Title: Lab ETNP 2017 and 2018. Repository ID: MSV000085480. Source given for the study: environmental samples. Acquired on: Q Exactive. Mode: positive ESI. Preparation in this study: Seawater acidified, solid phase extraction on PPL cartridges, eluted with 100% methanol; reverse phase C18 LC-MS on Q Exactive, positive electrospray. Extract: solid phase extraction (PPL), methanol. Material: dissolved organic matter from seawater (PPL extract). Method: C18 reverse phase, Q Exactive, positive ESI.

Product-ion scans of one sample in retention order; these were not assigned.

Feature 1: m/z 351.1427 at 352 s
m/z RA
227.1076 659
231.1019 751
259.0951 625
273.1126 933
291.1224 855
305.1384 774
319.1171 984
333.1322 1042
333.1697 743
351.1416 10000

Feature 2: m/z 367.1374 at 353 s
m/z RA
215.1067 748
229.0860 722
261.1124 792
271.1334 733
289.1073 1211
289.1430 727
335.1120 835
349.1270 1000
349.1653 756
367.1363 10000

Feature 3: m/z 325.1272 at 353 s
m/z RA
173.0960 1564
205.0865 1621
219.1015 2048
233.1168 1780
247.0964 2261
247.1322 2019
265.1070 1859
307.1174 1581
307.1542 2128
325.1262 10000

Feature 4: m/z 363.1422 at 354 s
m/z RA
257.1173 441
285.1122 412
285.1495 478
299.1637 487
317.1386 598
331.1171 428
345.0965 442
345.1342 766
345.1671 767
363.1417 10000

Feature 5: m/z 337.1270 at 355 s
m/z RA
217.1219 857
231.1020 1218
259.0960 895
259.1328 1030
277.1068 997
291.1228 969
291.1587 872
319.1169 921
319.1539 1542
337.1256 10000

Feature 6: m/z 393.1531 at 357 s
m/z RA
287.1282 547
315.1234 829
329.1385 474
333.1338 518
343.1177 492
347.1490 528
361.1277 811
375.1425 1003
375.1817 567
393.1521 10000

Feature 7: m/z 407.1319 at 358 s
m/z RA
269.1180 582
301.1432 708
311.1277 690
329.1385 987
361.1646 803
371.1491 739
375.1479 1099
389.1187 570
389.1593 1325
407.1292 10000

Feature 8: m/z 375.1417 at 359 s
m/z RA
269.0810 382
280.1256 309
297.1126 337
311.1277 385
329.1749 362
331.1514 323
340.1467 453
357.1331 544
357.1694 358
375.1416 10000

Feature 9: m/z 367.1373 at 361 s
m/z RA
261.1124 912
271.1328 1028
289.1067 1097
289.1429 879
303.1595 1017
331.1542 859
335.1113 1266
349.1286 928
349.1634 988
367.1363 10000

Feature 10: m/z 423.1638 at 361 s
m/z RA
123.0807 587
163.0757 625
299.1284 673
327.1218 614
345.1352 709
361.1625 689
377.1592 631
391.1391 694
405.1519 1040
423.1625 10000

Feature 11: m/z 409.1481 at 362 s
m/z RA
285.1131 639
313.1439 779
317.1382 598
331.1172 851
331.1544 789
345.1696 697
377.1221 698
391.1355 825
391.1797 1002
409.1462 10000

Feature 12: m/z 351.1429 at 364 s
m/z RA
231.1017 593
245.1179 875
273.1124 740
287.1278 578
291.1227 809
305.1385 741
319.1176 703
333.1322 963
333.1699 861
351.1417 10000

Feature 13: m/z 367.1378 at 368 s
m/z RA
229.1224 846
261.1126 682
271.1342 779
289.1075 754
289.1440 1131
317.1391 784
335.1116 878
349.1342 861
349.1641 1094
367.1366 10000

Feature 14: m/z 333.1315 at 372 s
m/z RA
185.0964 368
255.0647 357
269.1537 454
273.1173 384
287.1276 436
287.1635 410
301.1114 483
315.1221 732
315.1590 665
333.1314 10000

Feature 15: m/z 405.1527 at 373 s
m/z RA
135.0806 328
285.1123 344
299.1272 447
327.1226 427
327.1598 440
345.1332 437
345.1698 326
387.1418 481
387.1805 515
405.1519 10000

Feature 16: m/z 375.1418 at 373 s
m/z RA
227.1069 379
269.1172 419
297.1118 344
315.1217 404
329.1385 416
329.1750 412
343.1175 345
357.1329 695
357.1671 572
375.1414 10000

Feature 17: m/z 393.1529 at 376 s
m/z RA
287.1275 450
315.1228 457
315.1592 467
329.1374 425
333.1327 450
347.1488 428
361.1275 694
375.1425 900
375.1818 471
393.1520 10000

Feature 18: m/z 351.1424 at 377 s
m/z RA
231.1011 703
245.1179 985
273.1119 963
273.1458 763
287.1644 704
291.1226 851
305.1382 698
333.1326 1127
333.1703 835
351.1414 10000

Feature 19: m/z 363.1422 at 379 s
m/z RA
285.0801 439
285.1169 432
299.1642 464
303.1233 405
317.1384 479
327.1592 390
331.1169 456
345.1387 654
345.1646 666
363.1416 10000

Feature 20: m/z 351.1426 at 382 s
m/z RA
213.0919 612
231.1019 619
245.1171 737
273.1123 994
273.1485 632
291.1226 822
319.1168 823
333.1323 788
333.1699 857
351.1416 10000

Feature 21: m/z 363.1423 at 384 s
m/z RA
215.1076 471
271.1333 413
285.1123 522
285.1486 503
299.1645 453
319.1514 447
331.1169 483
345.1362 663
345.1677 638
363.1418 10000

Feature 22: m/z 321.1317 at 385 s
m/z RA
215.1062 654
243.1018 649
257.1542 663
261.1122 848
275.1279 664
275.1632 678
285.1489 581
303.1228 812
303.1591 1011
321.1312 10000

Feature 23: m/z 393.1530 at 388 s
m/z RA
255.1020 502
273.1120 457
297.1487 494
315.1222 489
315.1585 459
329.1756 402
361.1276 674
375.1441 619
375.1831 659
393.1520 10000

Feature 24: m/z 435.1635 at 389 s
m/z RA
109.0648 569
311.1646 504
339.1594 529
343.1538 551
357.1710 469
389.1563 525
399.1789 564
403.1329 1074
417.1911 789
435.1624 10000

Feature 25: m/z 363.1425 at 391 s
m/z RA
257.1182 473
285.1125 397
285.1478 464
303.1227 396
317.1386 416
317.1752 477
331.1175 431
345.1321 486
345.1703 652
363.1417 10000

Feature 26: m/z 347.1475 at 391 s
m/z RA
241.1225 454
269.0824 553
283.1334 525
287.0920 446
287.1281 483
301.1438 710
315.1219 455
329.1378 788
329.1751 616
347.1471 10000

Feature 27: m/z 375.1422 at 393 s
m/z RA
255.1019 359
269.1176 403
283.1326 349
297.1489 361
311.1646 359
329.1379 462
329.1755 470
357.1326 421
357.1696 674
375.1415 10000

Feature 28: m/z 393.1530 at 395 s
m/z RA
273.1486 451
297.1487 541
315.1222 646
315.1594 516
333.1323 441
357.1699 467
361.1288 544
375.1409 599
375.1835 773
393.1520 10000

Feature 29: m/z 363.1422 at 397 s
m/z RA
257.1165 467
299.1640 506
303.1224 484
303.1594 449
317.1751 486
327.1597 450
331.1165 707
345.1319 620
345.1705 771
363.1417 10000

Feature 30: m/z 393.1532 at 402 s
m/z RA
269.1170 482
297.1490 573
301.1071 493
315.1232 490
315.1603 536
329.1746 727
361.1273 753
375.1391 793
375.1822 768
393.1519 10000

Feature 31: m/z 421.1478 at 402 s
m/z RA
283.1317 511
297.1488 660
329.1380 513
343.1545 808
375.1801 594
377.1560 527
389.1201 609
389.1626 1076
403.1751 678
421.1461 10000

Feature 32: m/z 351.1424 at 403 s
m/z RA
213.0912 699
259.0973 699
259.1322 720
273.1122 1013
273.1465 1115
287.1640 774
291.1228 818
319.1173 689
333.1701 1140
351.1417 10000

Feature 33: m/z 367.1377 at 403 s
m/z RA
243.1373 1184
271.1335 1548
289.1431 1613
303.1590 1312
307.1541 1135
317.1387 1315
335.1107 1481
335.1491 1589
349.1644 1786
367.1366 10000

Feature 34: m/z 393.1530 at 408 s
m/z RA
287.1275 510
315.1227 454
315.1599 534
333.1326 536
343.1540 438
361.1267 635
361.1654 433
375.1429 709
375.1812 609
393.1519 10000

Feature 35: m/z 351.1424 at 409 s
m/z RA
255.1391 609
259.1332 696
273.1122 732
273.1470 859
301.1441 680
315.1591 629
319.1169 853
333.1329 688
333.1699 1054
351.1414 10000

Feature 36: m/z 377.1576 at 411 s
m/z RA
271.1328 468
285.1125 374
299.1277 423
299.1642 366
317.1370 445
331.1527 400
345.1335 474
359.1469 584
359.1852 485
377.1576 10000

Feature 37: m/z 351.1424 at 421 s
m/z RA
255.1391 674
259.1334 831
273.1128 800
273.1488 1127
287.1645 707
291.1226 868
319.1167 755
333.1325 676
333.1700 1265
351.1416 10000

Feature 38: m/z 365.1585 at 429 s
m/z RA
245.1180 649
259.1331 701
287.1277 1041
287.1647 754
305.1382 797
315.1222 679
333.1326 760
347.1471 911
347.1861 830
365.1573 10000

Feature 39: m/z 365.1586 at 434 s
m/z RA
259.1332 679
269.1540 698
273.1128 724
287.1283 967
287.1639 839
319.1552 745
333.1329 1184
347.1498 883
347.1844 953
365.1574 10000

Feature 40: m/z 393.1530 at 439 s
m/z RA
215.1067 565
241.1231 580
297.1486 600
301.1433 623
315.1593 1005
347.1848 638
361.1266 579
361.1652 712
375.1813 923
393.1521 10000

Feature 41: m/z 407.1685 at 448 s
m/z RA
191.1067 558
297.1484 483
311.1649 525
315.1232 488
329.1395 542
375.1458 500
375.1823 569
389.1566 723
389.1968 634
407.1672 10000

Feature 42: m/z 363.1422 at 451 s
m/z RA
243.1380 555
257.1544 565
285.1486 1161
299.1636 655
303.1602 881
317.1747 757
327.1600 644
331.1539 801
345.1700 1142
363.1414 10000

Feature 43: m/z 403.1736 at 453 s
m/z RA
325.1447 388
339.1952 418
343.1536 340
343.1905 375
357.2075 336
359.1850 368
371.1490 389
385.1637 657
385.2018 457
403.1732 10000

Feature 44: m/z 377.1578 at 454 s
m/z RA
87.0442 523
271.1340 519
285.1488 630
299.1281 555
299.1642 649
317.1385 594
345.1329 592
345.1702 601
359.1483 633
377.1575 10000

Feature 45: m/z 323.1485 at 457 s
m/z RA
203.1071 1471
217.1225 1779
231.1019 1666
245.1178 1873
245.1537 2468
263.1279 1659
277.1435 1733
291.1227 1879
305.1743 1915
323.1469 10000

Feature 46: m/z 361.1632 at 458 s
m/z RA
255.1376 466
265.1226 443
283.1331 463
297.1489 416
301.1437 661
315.1590 471
329.1372 412
343.1535 509
343.1918 547
361.1624 10000

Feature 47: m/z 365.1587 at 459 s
m/z RA
273.1484 686
287.1644 959
301.1808 692
305.1388 912
305.1744 815
315.1596 1078
333.1322 1104
333.1702 871
347.1854 1177
365.1571 10000

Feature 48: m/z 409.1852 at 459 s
m/z RA
159.1172 4208
285.1493 4442
299.1293 4182
303.1602 4722
317.1385 4585
331.1543 5166
331.1902 5199
359.1491 6256
377.1589 10000
391.1755 7657

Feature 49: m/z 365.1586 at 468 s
m/z RA
227.1067 798
273.1483 692
287.1279 826
287.1643 1028
305.1385 804
319.1909 688
333.1328 934
347.1479 624
347.1865 847
365.1570 10000

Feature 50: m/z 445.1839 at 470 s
m/z RA
119.0857 1202
135.0801 586
161.0959 537
269.1182 474
367.1902 534
381.2075 552
401.1964 717
413.1555 536
427.2170 457
445.1792 10000

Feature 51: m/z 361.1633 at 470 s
m/z RA
255.1378 564
283.1330 591
301.1434 623
301.1807 458
315.1584 456
315.1955 407
329.1380 544
343.1536 876
343.1909 599
361.1622 10000

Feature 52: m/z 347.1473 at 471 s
m/z RA
241.1218 533
255.1380 556
269.1165 643
287.1273 789
287.1641 611
301.1798 717
315.1215 563
329.1371 774
329.1753 1016
347.1468 10000

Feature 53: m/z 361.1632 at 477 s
m/z RA
213.1276 489
273.1478 485
283.1336 534
297.1484 604
301.1435 553
315.1594 457
329.1391 497
343.1554 916
343.1886 904
361.1623 10000

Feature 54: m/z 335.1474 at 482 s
m/z RA
215.1072 1002
229.1226 709
257.1536 1066
275.1278 801
275.1638 805
289.1798 856
303.1228 857
317.1387 771
317.1744 1328
335.1467 10000

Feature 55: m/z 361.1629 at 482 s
m/z RA
123.0803 324
241.1229 287
255.1370 328
283.1333 406
283.1692 330
301.1435 346
315.1954 345
329.1381 374
343.1542 440
361.1622 10000

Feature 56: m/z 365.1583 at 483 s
m/z RA
245.1177 946
259.1329 988
269.1538 867
287.1641 1254
319.1892 859
329.1749 856
333.1325 1466
333.1694 872
347.1857 1068
365.1570 10000

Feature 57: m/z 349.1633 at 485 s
m/z RA
171.1171 545
229.1224 732
257.1174 617
271.1334 815
271.1684 494
289.1431 1042
299.1269 521
331.1543 707
331.1866 779
349.1624 10000

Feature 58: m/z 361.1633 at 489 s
m/z RA
269.1535 532
283.1330 575
301.1429 553
301.1794 517
315.1571 465
329.1389 455
329.1742 519
343.1535 679
343.1904 512
361.1621 10000

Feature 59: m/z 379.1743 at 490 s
m/z RA
213.1275 858
241.1230 939
273.1480 878
287.1282 1362
301.1441 1078
301.1804 1185
343.1902 901
347.1479 1550
361.2011 1039
379.1728 10000

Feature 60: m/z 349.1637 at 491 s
m/z RA
215.1070 732
229.1219 688
271.1331 867
271.1692 835
285.1846 785
289.1431 848
317.1375 775
331.1548 765
331.1912 854
349.1625 10000

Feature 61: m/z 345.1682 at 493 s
m/z RA
267.1373 600
271.1330 492
285.1150 430
285.1483 674
299.1639 432
313.1067 557
313.1436 617
327.1587 626
327.1955 487
345.1678 10000

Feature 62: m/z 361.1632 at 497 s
m/z RA
255.1012 547
269.1169 514
283.1328 623
301.1430 510
315.1592 881
315.1970 604
329.1747 521
343.1535 556
343.1914 630
361.1621 10000

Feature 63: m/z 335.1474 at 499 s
m/z RA
229.1226 1248
257.1178 1090
257.1529 1594
271.1689 1113
275.1283 1537
275.1642 1249
303.1217 1398
303.1595 1360
317.1752 1869
335.1464 10000

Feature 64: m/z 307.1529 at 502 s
m/z RA
173.0967 1339
187.1114 1375
229.1227 1583
247.1329 1359
263.1620 1447
266.1725 1221
275.1280 1538
289.1435 1569
289.1799 1422
307.1521 10000

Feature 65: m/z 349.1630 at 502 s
m/z RA
211.1118 663
243.1019 735
243.1387 649
271.1335 1009
289.1436 1127
303.1594 712
303.1955 733
317.1392 1045
331.1909 892
349.1624 10000

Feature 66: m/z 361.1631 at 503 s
m/z RA
283.1328 560
297.1490 552
301.1439 938
301.1805 650
315.1597 746
315.1962 581
329.1376 649
329.1730 556
343.1546 866
361.1621 10000

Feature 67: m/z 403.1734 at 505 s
m/z RA
119.0862 412
121.0645 410
123.0806 442
311.1639 583
343.1549 478
359.1823 545
371.1469 458
385.2011 631
385.2437 552
403.1725 10000

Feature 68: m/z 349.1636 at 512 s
m/z RA
229.1225 796
271.1335 825
271.1690 824
289.1443 833
289.1801 865
317.1371 1169
317.1759 876
331.1542 1088
331.1896 1011
349.1625 10000

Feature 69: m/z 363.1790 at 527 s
m/z RA
163.1121 793
243.1383 925
271.1326 734
285.1481 1038
299.1648 820
303.1589 836
331.1548 942
345.1684 894
345.2072 807
363.1781 10000

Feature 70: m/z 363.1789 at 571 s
m/z RA
189.1266 854
266.0938 1302
285.1488 907
285.1846 1312
289.1806 998
313.1803 864
331.1523 1074
331.1899 1116
345.2069 934
363.1758 10000

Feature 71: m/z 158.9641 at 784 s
m/z RA
77.0137 421
90.9767 10000
100.0757 248
118.0400 645
132.0559 264
136.0506 732

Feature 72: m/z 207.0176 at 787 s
m/z RA
115.9641 10000
116.9720 762
133.9747 4707
156.9908 1270
165.9911 785
184.0016 1517
207.0174 288

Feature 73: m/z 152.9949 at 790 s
m/z RA
88.0043 1969
88.9524 2104
89.0020 10000
98.0073 4817
100.0143 3486
111.9684 8398
112.0180 4834
117.9596 2681
129.9790 4297
135.9702 1654

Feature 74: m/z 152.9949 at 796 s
m/z RA
88.9524 2159
89.0020 8535
98.0073 4727
100.0144 2466
101.0110 1329
111.9684 10000
112.0180 3523
117.9595 2235
129.9790 4844
135.9702 1885
